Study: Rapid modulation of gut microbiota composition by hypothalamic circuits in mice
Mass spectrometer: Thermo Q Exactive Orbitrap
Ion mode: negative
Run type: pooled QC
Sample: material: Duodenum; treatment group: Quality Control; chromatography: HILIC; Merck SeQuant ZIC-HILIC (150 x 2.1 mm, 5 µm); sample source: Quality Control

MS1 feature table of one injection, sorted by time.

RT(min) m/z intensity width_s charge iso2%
7.98 226.0126 1.1e5 32 - -
7.98 443.2874 1.1e5 10 - -
7.98 91.9910 8.3e4 23 - -
7.98 140.0366 6.8e4 59 - -
7.98 325.2386 5.5e4 20 - -
8.04 155.0110 5.1e5 10 - -
8.04 220.0830 2.3e5 26 - -
8.04 90.9941 1.4e5 26 - -
8.04 91.0158 1.1e5 20 - -
8.04 161.0106 4.6e4 13 - -
8.09 850.5635 7.2e5 10 - -
8.09 281.2486 2.3e4 20 - -
8.15 411.2611 1.8e5 10 - -
8.15 348.1931 8.4e4 23 - -
8.15 150.0241 8.3e4 20 - -
8.15 825.5482 5.1e4 13 - -
8.20 385.2458 4.0e5 17 1 -
8.20 247.1121 1.1e5 10 - -
8.20 336.1697 4.2e4 20 - -
8.20 91.0218 3.1e4 26 - -
8.20 90.9865 3.1e4 13 - -
8.26 524.2985 3.5e5 13 - -
8.26 161.0466 1.8e5 20 - -
8.26 256.0938 1.5e5 13 - -
8.26 456.2827 1.1e5 23 - -
8.26 143.0362 1.1e5 17 - -
8.26 514.3236 1.1e5 13 - -
8.26 346.1985 7.8e4 23 - -
8.32 174.0998 7.3e5 10 - -
8.32 397.2459 6.2e5 13 1 -
8.32 358.1985 4.0e5 13 - -
8.32 441.2718 1.7e5 13 - -
8.32 429.2720 1.1e5 16 - -
8.32 378.2037 9.5e4 23 - -
8.32 629.3529 8.8e4 19 - -
8.32 173.0957 6.0e4 23 - -
8.32 816.5776 5.4e4 13 - -
8.32 470.2986 4.9e4 20 - -
8.37 344.2194 8.1e5 10 1 -
8.37 213.1251 3.8e5 16 - -
8.37 332.1651 3.1e5 19 - -
8.37 372.2143 2.1e5 13 - -
8.37 313.1770 1.2e5 10 - -
8.37 529.2849 3.1e4 16 - -
8.42 248.1141 5.4e5 16 - -
8.42 334.1774 3.8e5 13 1 -
8.42 144.1041 3.5e5 16 - -
8.42 188.0936 3.0e5 19 - -
8.42 592.2255 2.6e5 19 - -
8.42 778.5635 1.9e5 13 1 -
8.42 348.1778 9.8e4 13 - -
8.48 184.0754 6.7e5 16 - -
8.48 68.9958 4.4e5 16 - -
8.48 180.0168 3.9e5 13 - -
8.48 186.0725 2.2e5 16 - -
8.48 140.0114 6.2e4 19 - -
8.48 182.9233 3.4e4 22 - -
8.53 209.0672 7.6e5 13 - -
8.53 220.0831 4.5e5 10 - -
8.53 238.1299 3.7e5 9 - -
8.53 261.1241 3.3e5 16 1 -
8.53 137.1057 3.2e5 13 - -
8.53 211.0940 2.7e5 13 - -
8.53 71.0139 2.6e5 16 - -
8.53 101.0255 2.2e5 16 - -
8.53 255.0723 2.2e5 13 - -
8.53 182.9974 1.7e5 42 - -
8.53 229.0063 1.3e5 45 - -
8.53 273.0201 1.2e5 19 - -
8.53 268.0827 9.5e4 16 - -
8.53 91.0160 8.7e4 39 - -
8.53 128.9610 8.1e4 35 - -
8.53 833.6078 7.4e4 26 - -
8.53 269.0876 7.0e4 22 - -
8.53 312.1930 6.6e4 16 - -
8.53 109.0420 5.9e4 45 - -
8.53 324.1931 5.4e4 13 - -
8.53 194.0836 4.2e4 32 - -
8.53 183.0561 3.5e4 26 - -
8.58 357.2145 7.2e5 13 - -
8.58 427.2564 6.3e5 13 - -
8.58 514.2841 6.0e5 61 1 -
8.58 227.1407 5.9e5 16 - -
8.58 383.2300 5.6e5 13 - -
8.58 154.9998 5.5e5 16 - -
8.58 415.2565 5.2e5 13 - -
8.58 140.9874 4.8e5 19 - -
8.58 119.0363 4.5e5 13 - -
8.58 237.0256 4.4e5 16 - -
8.58 289.0692 3.5e5 10 - -
8.58 99.0096 3.4e5 13 - -
8.58 91.0274 2.8e5 23 - -
8.58 415.2199 2.7e5 10 - -
8.58 90.9805 2.5e5 16 - -
8.58 498.2920 2.4e5 29 1 -
8.58 412.2203 2.4e5 10 - -
8.58 211.0290 2.2e5 13 - -
8.58 344.1831 2.2e5 13 - -
8.58 486.2932 2.1e5 16 - -
8.58 362.1754 2.1e5 13 - -
8.58 500.3091 2.0e5 19 - -
8.58 142.9997 2.0e5 19 - -
8.58 191.0205 2.0e5 13 - -
8.58 298.1772 1.9e5 26 - -
8.58 456.2828 1.9e5 13 - -
8.58 454.2666 1.8e5 10 - -
8.58 111.0102 1.7e5 13 - -
8.58 405.2147 1.6e5 16 - -
8.58 461.2405 1.5e5 10 - -
8.58 130.9312 1.3e5 29 - -
8.58 217.1199 1.2e5 19 - -
8.58 403.2020 1.1e5 16 - -
8.58 160.0448 1.0e5 36 - -
8.58 571.3465 1.0e5 19 - -
8.58 112.9893 9.5e4 13 - -
8.58 528.2382 9.2e4 13 - -
8.58 138.0321 8.3e4 22 - -
8.58 85.0300 7.6e4 13 - -
8.58 120.0138 7.4e4 22 - -
8.58 433.2126 7.3e4 23 - -
8.58 159.0674 6.7e4 26 - -
8.58 139.0050 6.7e4 32 - -
8.58 183.0053 6.5e4 42 - -
8.58 475.2200 6.1e4 13 - -
8.58 137.0368 6.1e4 42 - -
8.58 132.0137 5.9e4 19 - -
8.58 193.0364 5.5e4 26 - -
8.58 313.2385 5.2e4 72 - -
8.58 406.1976 4.2e4 36 - -
8.58 158.0582 4.0e4 42 - -
8.58 185.0576 3.7e4 49 - -
8.58 173.0828 3.6e4 29 - -
8.64 322.1541 5.7e5 10 - -
8.64 68.9958 4.9e5 29 - -
8.64 242.0521 4.1e5 10 - -
8.64 296.6170 3.7e5 13 - -
8.64 190.9294 3.6e5 26 - -
8.64 82.9547 2.9e5 13 - -
8.64 442.2671 2.2e5 13 - -
8.64 182.9829 2.1e5 32 - -
8.64 166.9947 1.9e5 48 - -
8.64 135.9722 1.8e5 16 - -
8.64 182.9810 1.5e5 42 - -
8.64 66.0097 1.4e5 16 - -
8.64 133.0105 1.4e5 13 - -
8.64 146.9398 1.4e5 29 - -
8.64 327.0938 1.2e5 13 - -
8.64 197.0132 1.0e5 13 - -
8.64 96.0100 9.5e4 16 - -
8.64 557.3314 9.1e4 19 - -
8.64 152.9874 7.5e4 36 - -
8.64 138.0209 7.2e4 39 - -
8.64 168.9822 5.8e4 29 - -
8.64 124.9563 5.1e4 16 - -
8.64 126.0210 4.8e4 29 - -
8.64 115.0413 4.7e4 35 - -
8.64 156.0063 4.4e4 13 - -
8.64 854.5930 4.2e4 13 - -
8.64 125.0007 4.1e4 19 - -
8.64 124.0416 3.0e4 22 - -
8.69 229.9977 6.6e5 48 1 -
8.69 468.2828 6.0e5 13 - -
8.69 294.6014 5.3e5 16 2 -
8.69 578.2465 2.8e5 13 - -
8.69 482.2982 1.8e5 13 - -
8.69 391.1989 1.6e5 10 - -
8.69 80.9656 1.5e5 19 - -
8.69 496.2733 1.4e5 19 - -
8.69 114.0210 6.2e4 26 - -
8.69 84.9912 3.3e4 26 - -
8.74 423.2018 6.8e5 13 - -
8.74 352.1649 5.6e5 10 - -
8.74 237.1015 4.5e5 16 - -
8.74 368.1774 3.5e5 16 - -
8.74 354.1262 2.0e5 13 - -
8.74 425.1986 1.9e5 29 - -
8.74 239.0986 1.5e5 13 - -
8.74 530.3181 7.1e4 16 - -
8.74 390.1709 6.6e4 26 - -
8.74 398.1523 5.7e4 23 - -
8.74 118.0173 3.5e4 46 - -
8.80 343.1989 3.7e5 19 - -
8.80 124.0165 1.5e5 16 - -
8.80 90.9893 6.5e4 68 - -
8.85 358.1986 5.6e5 13 - -
8.85 393.1908 4.8e5 13 1 27
8.85 233.0969 3.9e5 23 - -
8.85 90.9814 3.0e5 26 - -
8.85 413.2409 2.9e5 13 - -
8.85 429.2357 2.8e5 32 - -
8.85 612.3322 2.8e5 10 - -
8.85 440.2513 2.1e5 10 - -
8.85 340.1108 1.5e5 16 - -
8.85 513.3033 1.2e5 19 - -
8.85 242.0784 7.6e4 13 - -
8.85 117.0571 6.3e4 35 - -
8.85 88.0046 4.7e4 32 - -
8.91 72.9433 4.9e5 10 - -
8.91 192.0346 4.1e5 32 - -
8.91 244.0675 3.1e5 16 - -
